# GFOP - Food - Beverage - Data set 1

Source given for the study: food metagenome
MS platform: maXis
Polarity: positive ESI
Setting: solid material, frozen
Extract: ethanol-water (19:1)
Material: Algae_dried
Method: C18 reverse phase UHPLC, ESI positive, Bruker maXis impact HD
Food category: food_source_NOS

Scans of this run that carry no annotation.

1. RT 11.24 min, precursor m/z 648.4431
Peak m/z: 117.091; 351.225; 380.246; 389.252; 409.267; 409.770; 438.289; 438.792; 447.293; 467.309; 467.812; 496.330; 496.832; 505.338; 525.350; 563.378; 621.419; 648.443
rel_int: 0.008; 0.008; 0.014; 0.017; 0.018; 0.007; 0.019; 0.008; 0.023; 0.020; 0.008; 0.013; 0.008; 0.020; 0.011; 0.017; 0.021; 1.000

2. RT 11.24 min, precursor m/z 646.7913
Peak m/z: 117.091; 186.125; 380.247; 389.252; 409.268; 409.772; 438.290; 438.792; 447.294; 467.311; 467.812; 496.332; 505.335; 525.352; 554.371; 563.377; 621.420; 622.422
rel_int: 0.344; 0.296; 0.557; 0.805; 0.802; 0.335; 0.790; 0.393; 1.000; 0.731; 0.450; 0.569; 0.804; 0.444; 0.295; 0.754; 0.845; 0.321

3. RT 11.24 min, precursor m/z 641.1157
Peak m/z: 351.226; 380.247; 389.251; 409.269; 409.769; 438.289; 438.789; 447.295; 467.311; 467.813; 496.332; 505.336; 525.352; 563.377; 621.419; 638.094; 638.427; 638.763
rel_int: 0.376; 0.737; 0.752; 0.957; 0.365; 0.966; 0.400; 0.968; 0.947; 0.378; 0.606; 0.593; 0.441; 0.401; 0.423; 0.967; 1.000; 0.650

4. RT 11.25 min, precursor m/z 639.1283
Peak m/z: 117.091; 351.226; 371.243; 380.247; 389.252; 409.268; 409.769; 438.289; 438.791; 447.293; 467.310; 467.811; 496.331; 496.833; 505.336; 525.352; 563.378; 621.421
rel_int: 0.431; 0.448; 0.329; 0.752; 0.711; 1.000; 0.418; 0.942; 0.408; 0.839; 0.818; 0.412; 0.601; 0.385; 0.619; 0.390; 0.375; 0.358

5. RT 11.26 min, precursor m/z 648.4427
Peak m/z: 117.091; 313.198; 380.247; 389.252; 409.268; 409.770; 438.289; 438.791; 447.294; 467.310; 467.812; 496.331; 496.832; 505.336; 525.352; 563.377; 621.421; 648.443
rel_int: 0.007; 0.007; 0.012; 0.016; 0.014; 0.007; 0.016; 0.008; 0.021; 0.016; 0.008; 0.012; 0.008; 0.018; 0.009; 0.016; 0.021; 1.000

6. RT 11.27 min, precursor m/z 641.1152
Peak m/z: 117.091; 351.226; 380.248; 389.252; 409.268; 438.289; 438.790; 447.294; 467.311; 467.811; 496.331; 505.336; 525.353; 563.377; 621.420; 638.093; 638.427; 638.763
rel_int: 0.420; 0.417; 0.643; 0.749; 1.000; 1.000; 0.400; 0.914; 0.768; 0.383; 0.623; 0.565; 0.397; 0.462; 0.418; 0.668; 0.635; 0.473

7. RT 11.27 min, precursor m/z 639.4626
Peak m/z: 117.091; 313.199; 351.226; 371.242; 380.246; 389.252; 409.268; 409.769; 438.289; 438.790; 447.293; 467.311; 467.811; 496.331; 505.337; 525.350; 563.379; 621.421
rel_int: 0.392; 0.317; 0.411; 0.315; 0.683; 0.720; 1.000; 0.382; 0.937; 0.477; 0.860; 0.822; 0.437; 0.670; 0.534; 0.417; 0.349; 0.336

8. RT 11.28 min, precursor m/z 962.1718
Peak m/z: 960.667; 962.173
rel_int: 1.000; 0.238

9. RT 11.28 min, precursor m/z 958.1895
Peak m/z: 117.091; 157.122; 175.133; 186.125; 389.254; 447.294; 505.335; 563.378; 621.420; 679.461; 680.467; 737.504; 738.506; 795.547; 796.550; 853.589; 911.630; 958.192
rel_int: 0.510; 0.402; 0.522; 0.452; 0.568; 0.762; 0.692; 0.856; 0.974; 1.000; 0.396; 0.965; 0.444; 0.891; 0.408; 0.648; 0.416; 0.485

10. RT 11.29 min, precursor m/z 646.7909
Peak m/z: 117.091; 351.225; 380.247; 389.252; 409.268; 409.770; 438.289; 438.790; 447.295; 467.310; 467.812; 496.331; 496.833; 505.336; 525.352; 563.379; 621.420; 622.424
rel_int: 0.368; 0.296; 0.572; 0.702; 0.681; 0.336; 0.719; 0.351; 1.000; 0.685; 0.339; 0.562; 0.311; 0.803; 0.417; 0.779; 0.953; 0.319

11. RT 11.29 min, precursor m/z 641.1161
Peak m/z: 117.091; 351.226; 380.247; 389.252; 409.268; 409.770; 438.289; 438.792; 447.295; 467.310; 467.812; 496.331; 505.336; 525.352; 563.378; 621.419; 638.093; 638.427
rel_int: 0.369; 0.396; 0.727; 0.722; 0.968; 0.380; 1.000; 0.434; 0.983; 0.876; 0.457; 0.577; 0.652; 0.416; 0.450; 0.465; 0.356; 0.382

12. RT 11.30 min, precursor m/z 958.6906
Peak m/z: 117.091; 175.133; 186.124; 233.175; 389.253; 447.294; 505.337; 563.378; 621.421; 679.463; 680.466; 737.504; 738.507; 795.547; 796.550; 853.588; 911.633; 958.692
rel_int: 0.473; 0.449; 0.519; 0.334; 0.483; 0.612; 0.686; 0.707; 0.971; 0.982; 0.389; 1.000; 0.382; 0.860; 0.361; 0.663; 0.430; 0.581

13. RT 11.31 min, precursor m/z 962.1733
Peak m/z: 960.668; 962.173
rel_int: 1.000; 0.235

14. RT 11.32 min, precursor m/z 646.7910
Peak m/z: 117.091; 186.125; 351.226; 380.247; 389.253; 409.268; 409.770; 438.290; 438.791; 447.295; 467.310; 467.813; 496.332; 505.336; 525.351; 563.377; 621.422; 622.423
rel_int: 0.390; 0.297; 0.310; 0.565; 0.763; 0.731; 0.324; 0.765; 0.368; 1.000; 0.699; 0.365; 0.581; 0.806; 0.408; 0.814; 0.991; 0.324

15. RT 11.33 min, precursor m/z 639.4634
Peak m/z: 117.091; 313.200; 351.226; 380.247; 389.253; 409.268; 409.770; 438.289; 438.791; 447.295; 467.311; 467.812; 496.331; 496.833; 505.336; 525.352; 563.378; 621.418
rel_int: 0.342; 0.298; 0.434; 0.699; 0.700; 0.969; 0.399; 1.000; 0.410; 0.774; 0.911; 0.430; 0.593; 0.294; 0.486; 0.413; 0.346; 0.296

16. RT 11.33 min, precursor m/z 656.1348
Peak m/z: 99.082; 117.092; 313.197; 389.251; 390.258; 438.287; 447.295; 505.335; 506.334; 563.379; 564.377; 621.421; 622.419; 653.093; 653.431; 653.767; 654.101; 654.436
rel_int: 0.120; 0.258; 0.170; 0.249; 0.122; 0.119; 0.271; 0.340; 0.124; 0.342; 0.113; 0.284; 0.164; 0.157; 0.770; 0.777; 1.000; 0.280

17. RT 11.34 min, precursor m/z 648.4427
Peak m/z: 117.091; 351.225; 380.247; 389.252; 409.268; 409.769; 438.289; 438.791; 447.294; 467.309; 467.811; 496.331; 505.336; 525.351; 563.378; 621.420; 622.424; 648.443
rel_int: 0.006; 0.006; 0.011; 0.013; 0.013; 0.006; 0.014; 0.007; 0.017; 0.013; 0.006; 0.011; 0.014; 0.008; 0.014; 0.018; 0.006; 1.000

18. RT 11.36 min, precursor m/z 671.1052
Peak m/z: 648.107; 648.442; 648.776; 649.111; 649.447; 649.780; 667.457; 667.790; 668.125; 668.459; 668.791
rel_int: 0.869; 1.000; 0.647; 0.312; 0.102; 0.036; 0.050; 0.120; 0.100; 0.031; 0.023

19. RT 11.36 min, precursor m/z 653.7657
Peak m/z: 174.073; 175.132; 247.048; 249.064; 305.092; 307.107; 389.251; 447.295; 481.232; 505.335; 563.378; 621.421; 648.780; 649.775; 650.114; 650.448; 650.784; 653.770
rel_int: 0.220; 0.204; 0.194; 0.204; 0.194; 0.197; 0.355; 0.261; 0.164; 0.338; 0.415; 0.430; 0.272; 0.256; 1.000; 0.537; 0.202; 0.979

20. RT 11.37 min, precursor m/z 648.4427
Peak m/z: 117.091; 351.226; 380.247; 389.253; 409.268; 438.289; 438.791; 447.294; 467.310; 467.811; 496.331; 496.833; 505.336; 525.352; 563.378; 621.420; 622.424; 648.443
rel_int: 0.007; 0.006; 0.011; 0.014; 0.012; 0.014; 0.007; 0.016; 0.014; 0.007; 0.011; 0.006; 0.015; 0.007; 0.015; 0.017; 0.005; 1.000

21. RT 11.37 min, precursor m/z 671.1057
Peak m/z: 648.108; 648.443; 648.777; 649.112; 649.445; 649.782; 667.455; 667.790; 668.125; 668.460; 668.791
rel_int: 0.846; 1.000; 0.635; 0.258; 0.100; 0.032; 0.118; 0.196; 0.172; 0.070; 0.033

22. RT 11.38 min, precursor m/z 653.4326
Peak m/z: 174.071; 203.095; 247.047; 307.105; 389.250; 447.290; 505.336; 563.379; 564.383; 621.419; 648.439; 648.785; 649.113; 649.444; 649.781; 650.114; 650.451; 653.435
rel_int: 0.067; 0.064; 0.094; 0.072; 0.063; 0.110; 0.123; 0.096; 0.063; 0.142; 0.118; 0.114; 0.151; 0.307; 1.000; 0.918; 0.255; 0.341

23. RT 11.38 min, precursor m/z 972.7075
Peak m/z: 117.091; 157.123; 175.134; 233.176; 447.292; 505.338; 563.377; 621.419; 679.463; 737.505; 795.547; 853.595; 968.656; 969.158; 969.662; 970.160; 970.662; 972.708
rel_int: 0.235; 0.206; 0.216; 0.180; 0.258; 0.290; 0.294; 0.288; 0.329; 0.372; 0.348; 0.237; 0.471; 1.000; 0.800; 0.348; 0.203; 0.631

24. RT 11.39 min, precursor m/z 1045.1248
Peak m/z: 960.667; 961.169; 961.671; 962.172; 962.675; 963.175
rel_int: 0.900; 1.000; 0.597; 0.295; 0.089; 0.033

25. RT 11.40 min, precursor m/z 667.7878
Peak m/z: 351.225; 389.254; 409.267; 438.287; 438.794; 447.293; 467.307; 496.331; 505.332; 525.355; 563.378; 621.422; 648.109; 648.443; 648.778; 649.112; 649.444; 667.790
rel_int: 0.019; 0.019; 0.024; 0.025; 0.019; 0.027; 0.028; 0.031; 0.025; 0.024; 0.026; 0.030; 0.888; 0.800; 0.458; 0.155; 0.051; 1.000

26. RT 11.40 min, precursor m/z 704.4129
Peak m/z: 648.109; 648.443; 648.776; 649.113; 649.441; 649.783
rel_int: 0.938; 1.000; 0.603; 0.257; 0.095; 0.029

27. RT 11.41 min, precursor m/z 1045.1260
Peak m/z: 960.667; 961.169; 961.672; 962.172; 962.673; 963.180
rel_int: 0.995; 1.000; 0.623; 0.271; 0.102; 0.039

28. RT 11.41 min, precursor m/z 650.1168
Peak m/z: 648.109; 648.443
rel_int: 0.947; 1.000

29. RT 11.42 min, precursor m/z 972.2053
Peak m/z: 99.082; 117.091; 175.133; 186.123; 447.297; 505.339; 563.376; 621.418; 679.462; 737.510; 795.548; 853.593; 968.655; 969.160; 969.658; 970.163; 970.661; 972.207
rel_int: 0.277; 0.389; 0.284; 0.315; 0.341; 0.274; 0.372; 0.399; 0.509; 0.340; 0.365; 0.352; 0.897; 1.000; 0.855; 0.487; 0.332; 0.546

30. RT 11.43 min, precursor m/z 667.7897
Peak m/z: 186.125; 380.248; 389.251; 409.269; 438.289; 438.794; 447.295; 467.309; 496.332; 505.336; 563.377; 621.418; 648.108; 648.444; 648.779; 649.113; 649.445; 667.790
rel_int: 0.014; 0.016; 0.022; 0.028; 0.023; 0.014; 0.028; 0.025; 0.016; 0.023; 0.019; 0.019; 0.217; 0.215; 0.117; 0.053; 0.018; 1.000

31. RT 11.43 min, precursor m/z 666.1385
Peak m/z: 380.249; 389.252; 409.266; 409.769; 438.290; 438.793; 447.293; 467.311; 467.812; 496.327; 505.336; 525.352; 563.376; 621.422; 648.107; 648.442; 648.781; 649.111
rel_int: 0.178; 0.197; 0.215; 0.099; 0.271; 0.135; 0.194; 0.204; 0.105; 0.117; 0.181; 0.100; 0.143; 0.206; 1.000; 0.898; 0.413; 0.120

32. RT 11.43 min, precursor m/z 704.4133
Peak m/z: 607.395; 648.107; 648.444; 648.776; 649.111; 649.442
rel_int: 0.021; 0.869; 1.000; 0.626; 0.270; 0.098

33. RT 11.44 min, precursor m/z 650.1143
Peak m/z: 648.108; 648.443
rel_int: 0.950; 1.000

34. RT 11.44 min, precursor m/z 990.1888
Peak m/z: 117.092; 175.131; 186.126; 447.297; 505.336; 563.376; 621.426; 679.464; 737.500; 795.552; 853.587; 960.668; 961.167; 961.671; 962.164; 987.218; 988.681; 990.190
rel_int: 0.016; 0.018; 0.017; 0.025; 0.024; 0.024; 0.024; 0.028; 0.026; 0.028; 0.019; 0.173; 0.141; 0.088; 0.029; 0.016; 0.042; 1.000

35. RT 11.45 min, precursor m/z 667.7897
Peak m/z: 380.247; 389.253; 409.269; 438.288; 438.791; 447.295; 467.311; 467.813; 496.332; 496.833; 505.336; 525.351; 563.376; 621.419; 648.108; 648.442; 648.777; 667.790
rel_int: 0.018; 0.019; 0.021; 0.029; 0.011; 0.023; 0.023; 0.011; 0.021; 0.012; 0.020; 0.014; 0.018; 0.020; 0.046; 0.047; 0.029; 1.000

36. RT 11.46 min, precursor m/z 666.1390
Peak m/z: 117.091; 380.248; 389.252; 409.267; 409.771; 438.288; 438.791; 447.295; 467.311; 467.812; 496.331; 505.335; 525.353; 563.378; 621.420; 648.109; 648.443; 648.780
rel_int: 0.338; 0.484; 0.696; 0.854; 0.381; 0.929; 0.378; 1.000; 0.868; 0.395; 0.554; 0.917; 0.398; 0.659; 0.881; 0.896; 0.778; 0.416

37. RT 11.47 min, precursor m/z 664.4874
Peak m/z: 117.091; 351.226; 380.247; 389.251; 409.268; 409.770; 438.289; 438.792; 447.294; 467.309; 467.814; 496.332; 496.835; 505.336; 525.353; 525.855; 563.377; 621.420
rel_int: 0.372; 0.359; 0.632; 0.826; 0.815; 0.392; 1.000; 0.469; 0.971; 0.884; 0.413; 0.662; 0.414; 0.817; 0.532; 0.312; 0.674; 0.716

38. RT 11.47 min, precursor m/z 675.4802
Peak m/z: 115.074; 117.091; 389.246; 447.296; 563.382; 564.377; 621.424; 648.100; 648.443; 648.776; 649.115; 649.449; 672.112; 672.444; 672.788; 673.117; 673.452; 673.784
rel_int: 0.221; 0.241; 0.226; 0.255; 0.330; 0.217; 0.329; 0.351; 0.681; 0.221; 0.523; 0.254; 0.301; 0.411; 1.000; 0.801; 0.595; 0.307

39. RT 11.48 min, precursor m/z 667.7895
Peak m/z: 117.091; 380.248; 389.252; 409.268; 438.289; 438.790; 447.295; 467.310; 467.811; 496.331; 496.832; 505.335; 525.351; 563.378; 621.420; 648.108; 648.442; 667.790
rel_int: 0.008; 0.014; 0.016; 0.019; 0.022; 0.008; 0.020; 0.022; 0.009; 0.016; 0.008; 0.017; 0.012; 0.015; 0.018; 0.009; 0.010; 1.000

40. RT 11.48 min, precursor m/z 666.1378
Peak m/z: 313.199; 351.227; 380.246; 389.253; 409.267; 409.769; 438.288; 438.791; 447.294; 467.310; 467.811; 496.330; 496.833; 505.337; 525.352; 554.372; 563.378; 621.419
rel_int: 0.369; 0.374; 0.622; 0.696; 0.898; 0.406; 0.931; 0.401; 1.000; 0.839; 0.405; 0.633; 0.397; 0.820; 0.546; 0.353; 0.721; 0.791

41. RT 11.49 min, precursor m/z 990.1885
Peak m/z: 117.091; 157.121; 175.133; 186.125; 389.252; 447.293; 505.335; 563.376; 621.418; 679.459; 737.504; 795.550; 853.589; 911.635; 987.710; 988.213; 988.672; 990.190
rel_int: 0.013; 0.012; 0.013; 0.018; 0.013; 0.015; 0.015; 0.021; 0.026; 0.026; 0.030; 0.024; 0.019; 0.012; 0.017; 0.013; 0.015; 1.000

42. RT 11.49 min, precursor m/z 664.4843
Peak m/z: 117.092; 313.200; 380.247; 389.252; 409.269; 409.770; 438.289; 438.790; 447.294; 467.311; 467.812; 496.331; 496.832; 505.335; 525.352; 554.373; 563.379; 621.420
rel_int: 0.331; 0.337; 0.751; 0.762; 0.938; 0.437; 1.000; 0.506; 0.938; 1.000; 0.503; 0.788; 0.431; 0.783; 0.552; 0.351; 0.772; 0.866

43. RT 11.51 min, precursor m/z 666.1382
Peak m/z: 117.091; 351.226; 380.247; 389.253; 409.269; 409.771; 438.289; 438.790; 447.294; 467.310; 467.812; 496.332; 496.832; 505.335; 525.352; 525.852; 563.378; 621.420
rel_int: 0.361; 0.315; 0.584; 0.639; 0.827; 0.355; 0.928; 0.438; 1.000; 0.805; 0.421; 0.649; 0.401; 0.830; 0.538; 0.342; 0.711; 0.874

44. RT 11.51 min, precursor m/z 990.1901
Peak m/z: 117.090; 157.122; 175.133; 186.124; 447.294; 505.336; 563.377; 621.421; 679.461; 737.505; 795.544; 796.550; 853.586; 911.630; 987.213; 987.714; 988.673; 990.190
rel_int: 0.013; 0.010; 0.010; 0.011; 0.014; 0.017; 0.018; 0.025; 0.025; 0.029; 0.027; 0.011; 0.019; 0.013; 0.011; 0.012; 0.013; 1.000

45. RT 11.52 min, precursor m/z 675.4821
Peak m/z: 117.089; 175.073; 175.133; 380.242; 389.252; 390.260; 447.293; 496.329; 496.834; 505.332; 563.375; 621.423; 672.120; 672.453; 672.776; 673.114; 673.449; 673.781
rel_int: 0.106; 0.083; 0.083; 0.096; 0.127; 0.076; 0.283; 0.114; 0.084; 0.254; 0.136; 0.146; 0.075; 0.110; 0.503; 1.000; 0.560; 0.266

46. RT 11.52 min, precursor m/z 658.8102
Peak m/z: 117.091; 175.132; 351.226; 371.241; 380.247; 389.252; 409.268; 409.770; 438.289; 438.790; 447.293; 467.311; 467.812; 496.331; 496.832; 505.335; 525.351; 563.378
rel_int: 0.325; 0.304; 0.336; 0.302; 0.721; 0.672; 0.974; 0.492; 1.000; 0.497; 0.786; 0.934; 0.432; 0.710; 0.372; 0.563; 0.498; 0.334

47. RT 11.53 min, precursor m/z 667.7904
Peak m/z: 117.091; 380.247; 389.253; 409.268; 409.770; 438.289; 438.790; 447.294; 467.311; 467.813; 496.331; 496.832; 505.337; 525.352; 554.372; 563.379; 621.421; 667.791
rel_int: 0.006; 0.011; 0.013; 0.015; 0.007; 0.016; 0.008; 0.017; 0.016; 0.007; 0.013; 0.006; 0.014; 0.009; 0.006; 0.013; 0.016; 1.000

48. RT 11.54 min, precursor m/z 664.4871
Peak m/z: 117.091; 351.226; 380.247; 389.252; 409.268; 409.770; 438.289; 438.791; 447.295; 467.310; 467.812; 496.331; 496.832; 505.337; 525.352; 554.373; 563.378; 621.421
rel_int: 0.426; 0.320; 0.662; 0.731; 0.880; 0.430; 1.000; 0.529; 0.967; 0.939; 0.527; 0.805; 0.416; 0.885; 0.535; 0.394; 0.726; 0.870

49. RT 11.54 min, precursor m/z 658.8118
Peak m/z: 117.091; 351.227; 380.248; 380.748; 389.252; 409.268; 409.769; 438.289; 438.790; 447.294; 467.310; 467.811; 496.331; 496.832; 505.336; 525.353; 554.373; 563.379
rel_int: 0.328; 0.363; 0.612; 0.307; 0.550; 1.000; 0.356; 0.963; 0.386; 0.696; 0.921; 0.401; 0.650; 0.336; 0.475; 0.427; 0.301; 0.326

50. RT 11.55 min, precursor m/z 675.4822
Peak m/z: 117.092; 175.132; 389.252; 409.271; 447.293; 467.307; 496.336; 505.332; 525.350; 563.379; 621.420; 622.424; 672.115; 672.447; 672.780; 673.116; 673.449; 673.777
rel_int: 0.119; 0.109; 0.216; 0.099; 0.185; 0.131; 0.116; 0.217; 0.104; 0.195; 0.360; 0.106; 0.087; 0.089; 0.777; 1.000; 0.751; 0.247

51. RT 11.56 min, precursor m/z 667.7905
Peak m/z: 117.091; 380.247; 389.252; 409.269; 409.770; 438.288; 438.790; 447.294; 467.310; 467.810; 496.331; 496.833; 505.336; 525.352; 554.373; 563.378; 621.420; 667.790
rel_int: 0.007; 0.011; 0.014; 0.016; 0.006; 0.017; 0.007; 0.017; 0.016; 0.007; 0.013; 0.007; 0.015; 0.010; 0.006; 0.014; 0.016; 1.000

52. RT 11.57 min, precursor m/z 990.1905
Peak m/z: 117.091; 175.133; 186.125; 389.253; 447.294; 505.337; 563.378; 621.420; 679.463; 737.505; 738.509; 795.546; 853.589; 911.632; 987.211; 987.713; 988.214; 990.191
rel_int: 0.011; 0.010; 0.011; 0.010; 0.013; 0.018; 0.017; 0.025; 0.025; 0.027; 0.010; 0.023; 0.018; 0.013; 0.011; 0.016; 0.010; 1.000

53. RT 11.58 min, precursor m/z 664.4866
Peak m/z: 117.091; 313.200; 380.248; 389.252; 409.269; 409.771; 438.289; 438.791; 447.295; 467.310; 467.812; 496.331; 496.832; 505.336; 525.353; 554.374; 563.379; 621.422
rel_int: 0.357; 0.342; 0.679; 0.800; 0.887; 0.469; 0.997; 0.547; 1.000; 0.968; 0.490; 0.781; 0.457; 0.854; 0.555; 0.377; 0.712; 0.958

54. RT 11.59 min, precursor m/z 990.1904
Peak m/z: 117.091; 186.124; 389.252; 447.294; 505.337; 563.378; 621.420; 679.463; 737.505; 738.507; 795.547; 796.551; 853.588; 911.633; 987.210; 987.710; 988.213; 990.190
rel_int: 0.010; 0.010; 0.011; 0.014; 0.014; 0.019; 0.019; 0.023; 0.024; 0.010; 0.021; 0.010; 0.018; 0.013; 0.012; 0.017; 0.010; 1.000

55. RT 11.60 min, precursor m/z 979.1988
Peak m/z: 99.080; 117.091; 157.122; 175.133; 186.125; 233.175; 389.251; 447.294; 505.336; 563.378; 621.422; 679.462; 680.466; 737.506; 795.543; 796.553; 853.588; 911.628
rel_int: 0.354; 1.000; 0.639; 0.901; 0.585; 0.548; 0.620; 0.748; 0.800; 0.774; 0.828; 0.962; 0.339; 0.931; 0.899; 0.374; 0.674; 0.523

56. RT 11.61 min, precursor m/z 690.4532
Peak m/z: 667.456; 667.790; 668.124; 668.460; 668.793; 669.126; 686.802; 687.138; 687.471; 687.803
rel_int: 0.909; 1.000; 0.729; 0.314; 0.117; 0.033; 0.039; 0.080; 0.068; 0.022

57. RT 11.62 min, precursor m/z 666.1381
Peak m/z: 117.091; 380.247; 389.252; 409.268; 409.770; 438.288; 438.791; 447.294; 467.310; 467.811; 496.330; 496.833; 505.336; 525.351; 554.372; 563.378; 621.420; 622.424
rel_int: 0.471; 0.659; 0.743; 0.927; 0.383; 0.940; 0.460; 0.958; 0.863; 0.450; 0.724; 0.388; 0.865; 0.528; 0.335; 0.825; 1.000; 0.343

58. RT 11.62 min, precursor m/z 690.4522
Peak m/z: 667.456; 667.791; 668.124; 668.459; 668.794; 669.124; 686.801; 687.137; 687.470; 687.808
rel_int: 0.865; 1.000; 0.706; 0.321; 0.104; 0.038; 0.044; 0.121; 0.085; 0.046

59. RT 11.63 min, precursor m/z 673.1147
Peak m/z: 117.091; 175.133; 331.211; 389.251; 447.297; 505.336; 563.375; 621.421; 622.419; 667.792; 668.132; 668.456; 668.798; 669.126; 669.462; 669.798; 670.132; 673.113
rel_int: 0.124; 0.118; 0.156; 0.137; 0.244; 0.306; 0.343; 0.361; 0.113; 0.137; 0.166; 0.153; 0.265; 0.265; 1.000; 0.519; 0.184; 0.979

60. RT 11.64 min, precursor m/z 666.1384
Peak m/z: 117.091; 380.247; 389.252; 409.269; 409.770; 438.289; 438.792; 447.294; 467.310; 467.811; 496.331; 496.833; 505.336; 525.352; 525.853; 554.373; 563.378; 621.420
rel_int: 0.418; 0.649; 0.845; 0.792; 0.397; 1.000; 0.461; 0.993; 0.912; 0.502; 0.741; 0.409; 0.863; 0.587; 0.357; 0.391; 0.796; 0.982

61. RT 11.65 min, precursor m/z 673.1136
Peak m/z: 117.092; 249.060; 389.251; 438.289; 447.294; 496.331; 505.340; 563.378; 621.417; 622.424; 667.783; 668.456; 668.790; 669.130; 669.465; 669.795; 670.131; 673.113
rel_int: 0.133; 0.116; 0.209; 0.114; 0.228; 0.122; 0.246; 0.264; 0.377; 0.113; 0.173; 0.179; 0.202; 0.441; 1.000; 0.463; 0.165; 0.791

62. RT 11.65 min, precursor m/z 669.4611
Peak m/z: 667.456; 667.790
rel_int: 0.922; 1.000

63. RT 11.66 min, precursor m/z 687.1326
Peak m/z: 380.247; 438.291; 496.331; 667.455; 667.791; 668.125; 668.461; 668.789; 679.458; 687.139
rel_int: 0.027; 0.029; 0.021; 1.000; 0.991; 0.605; 0.250; 0.092; 0.021; 0.767

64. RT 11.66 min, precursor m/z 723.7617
Peak m/z: 667.456; 667.790; 668.125; 668.459; 668.796; 669.129; 685.434
rel_int: 0.875; 1.000; 0.554; 0.237; 0.081; 0.020; 0.023

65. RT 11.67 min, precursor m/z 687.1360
Peak m/z: 380.248; 389.254; 409.271; 438.290; 447.294; 467.309; 496.329; 505.339; 554.373; 563.378; 621.419; 667.455; 667.790; 668.124; 668.459; 668.794; 679.461; 687.137
rel_int: 0.021; 0.021; 0.019; 0.032; 0.033; 0.040; 0.021; 0.020; 0.018; 0.022; 0.022; 0.718; 0.694; 0.409; 0.149; 0.064; 0.027; 1.000

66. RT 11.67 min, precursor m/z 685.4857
Peak m/z: 380.247; 389.252; 409.268; 409.768; 438.290; 447.292; 467.309; 496.332; 505.337; 525.354; 563.377; 621.421; 667.455; 667.790; 668.124; 668.458; 668.795; 679.461
rel_int: 0.037; 0.048; 0.052; 0.035; 0.074; 0.067; 0.090; 0.064; 0.048; 0.029; 0.040; 0.040; 1.000; 0.866; 0.418; 0.157; 0.051; 0.047

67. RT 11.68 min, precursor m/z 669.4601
Peak m/z: 667.456; 667.790
rel_int: 0.924; 1.000

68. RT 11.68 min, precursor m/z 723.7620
Peak m/z: 667.454; 667.789; 668.126; 668.459; 668.790; 669.128; 685.438
rel_int: 0.862; 1.000; 0.571; 0.232; 0.068; 0.026; 0.024

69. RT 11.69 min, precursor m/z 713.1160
Peak m/z: 287.149; 387.242; 403.237; 667.457; 667.791; 668.125; 668.460; 668.794; 669.121; 686.803; 687.139; 687.473; 687.814; 688.128; 710.481; 710.810; 711.144; 711.480
rel_int: 0.037; 0.024; 0.024; 0.994; 0.941; 0.692; 0.263; 0.107; 0.031; 0.237; 0.373; 0.318; 0.091; 0.028; 0.032; 1.000; 0.845; 0.483

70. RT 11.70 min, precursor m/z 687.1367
Peak m/z: 380.247; 389.252; 409.269; 438.290; 438.792; 447.293; 467.309; 496.332; 505.334; 621.421; 667.456; 667.789; 668.124; 668.458; 668.799; 679.465; 685.435; 687.137
rel_int: 0.020; 0.016; 0.024; 0.024; 0.015; 0.021; 0.023; 0.018; 0.023; 0.021; 0.198; 0.193; 0.101; 0.040; 0.017; 0.023; 0.019; 1.000

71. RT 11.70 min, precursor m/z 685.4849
Peak m/z: 380.247; 389.252; 409.269; 438.287; 438.792; 447.294; 467.309; 467.811; 496.331; 505.335; 525.352; 563.378; 621.421; 667.455; 667.791; 668.124; 668.459; 679.459
rel_int: 0.179; 0.149; 0.161; 0.226; 0.125; 0.217; 0.226; 0.170; 0.202; 0.172; 0.131; 0.141; 0.160; 1.000; 0.850; 0.499; 0.146; 0.182

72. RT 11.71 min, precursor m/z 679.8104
Peak m/z: 351.226; 380.248; 389.251; 409.267; 438.289; 447.293; 467.309; 467.812; 496.330; 496.833; 505.337; 525.353; 563.378; 621.422; 676.788; 677.123; 677.456; 677.790
rel_int: 0.122; 0.145; 0.161; 0.199; 0.206; 0.168; 0.272; 0.127; 0.197; 0.118; 0.150; 0.110; 0.123; 0.130; 0.977; 1.000; 0.731; 0.373

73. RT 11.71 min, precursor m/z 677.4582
Peak m/z: 351.224; 380.247; 389.254; 409.267; 409.770; 438.291; 438.790; 447.296; 467.309; 467.816; 496.328; 496.831; 505.335; 525.351; 525.854; 554.374; 563.377; 677.456
rel_int: 0.155; 0.231; 0.193; 0.334; 0.136; 0.433; 0.158; 0.310; 0.309; 0.150; 0.250; 0.141; 0.209; 0.228; 0.141; 0.140; 0.165; 1.000

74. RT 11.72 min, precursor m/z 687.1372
Peak m/z: 380.246; 389.252; 409.268; 438.289; 438.792; 447.293; 467.310; 496.330; 505.337; 525.351; 563.378; 621.421; 667.455; 667.790; 668.123; 679.461; 685.437; 687.137
rel_int: 0.013; 0.016; 0.021; 0.025; 0.012; 0.020; 0.022; 0.019; 0.018; 0.014; 0.016; 0.017; 0.053; 0.050; 0.029; 0.017; 0.067; 1.000
